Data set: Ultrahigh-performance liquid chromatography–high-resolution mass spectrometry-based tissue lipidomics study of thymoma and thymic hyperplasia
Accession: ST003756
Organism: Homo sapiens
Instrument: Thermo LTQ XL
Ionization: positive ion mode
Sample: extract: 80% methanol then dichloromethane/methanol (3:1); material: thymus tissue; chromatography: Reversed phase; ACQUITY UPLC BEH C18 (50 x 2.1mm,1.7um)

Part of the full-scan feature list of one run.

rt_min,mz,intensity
11.73,157.134,6.1e3
11.73,339.336,3.0e3
11.75,385.363,2.9e3
11.77,338.332,6.8e3
11.79,384.337,1.3e4
11.82,385.360,3.4e3
11.84,338.334,4.3e3
11.86,200.033,5.4e3
11.86,136.061,2.8e3
11.87,272.222,4.6e3
11.87,338.326,4.2e3
11.89,166.086,3.9e3
11.89,429.367,3.1e3
11.91,174.128,5.1e3
11.91,237.113,3.9e3
11.91,256.176,3.6e3
11.91,256.264,3.4e3
11.91,273.494,3.3e3
11.91,384.377,3.3e3
11.93,591.581,2.9e3
11.94,384.329,5.6e3
11.94,636.639,3.0e3
11.96,198.168,7.4e3
11.98,190.106,2.9e3
12.00,225.149,9.6e3
12.00,200.033,5.6e3
12.00,209.097,3.2e3
12.00,686.198,3.1e3
12.05,125.107,2.6e4
12.05,429.395,1.0e4
12.05,385.362,3.1e3
12.09,384.337,1.4e4
12.09,102.129,1.2e4
12.09,146.117,3.1e3
12.10,171.992,6.1e3
12.10,428.391,3.0e3
12.12,384.319,3.7e3
12.12,384.383,3.4e3
12.14,200.035,5.1e3
12.14,409.017,4.1e3
12.14,151.062,2.8e3
12.21,113.107,3.8e4
12.21,746.604,6.2e3
12.21,139.123,5.9e3
12.21,338.333,5.8e3
12.21,429.434,3.1e3
12.23,115.123,2.4e4
12.23,111.091,2.3e4
12.23,200.037,4.6e3
12.23,429.373,4.1e3
12.23,429.385,4.0e3
12.23,787.251,3.0e3
12.24,182.165,3.2e3
12.26,429.423,6.3e3
12.26,385.339,4.4e3
12.26,213.005,3.5e3
12.26,294.982,3.2e3
12.28,786.251,4.6e3
12.33,773.650,9.3e3
12.33,782.595,4.9e3
12.35,384.359,1.3e4
12.35,800.145,3.0e3
12.35,430.397,2.8e3
12.37,338.329,4.5e3
12.38,187.126,1.5e4
12.38,200.037,5.2e3
12.38,429.367,2.9e3
12.40,429.550,3.9e3
12.42,123.091,5.1e3
12.42,409.017,4.3e3
12.42,200.040,3.7e3
12.42,192.138,3.2e3
12.44,774.654,4.0e3
12.44,129.102,3.4e3
12.46,384.324,3.2e3
12.47,152.071,5.8e3
12.47,338.333,5.1e3
12.51,137.046,1.4e4
12.51,453.387,3.5e3
12.53,384.365,4.3e3
12.53,385.342,3.3e3
12.54,802.630,3.7e3
12.54,117.138,3.2e3
12.54,218.061,3.1e3
12.56,198.162,7.4e3
12.56,429.367,2.8e3
12.63,136.062,2.9e3
12.65,384.365,4.8e3
12.67,324.217,7.9e3
12.67,161.071,4.8e3
12.67,761.225,3.6e3
12.69,436.342,3.9e4
12.69,384.337,1.1e4
12.69,429.391,8.3e3
12.69,178.037,3.7e3
12.70,384.324,4.7e3
12.70,138.091,3.4e3
12.72,232.049,3.3e3
12.72,429.367,3.1e3
12.74,799.666,7.0e3
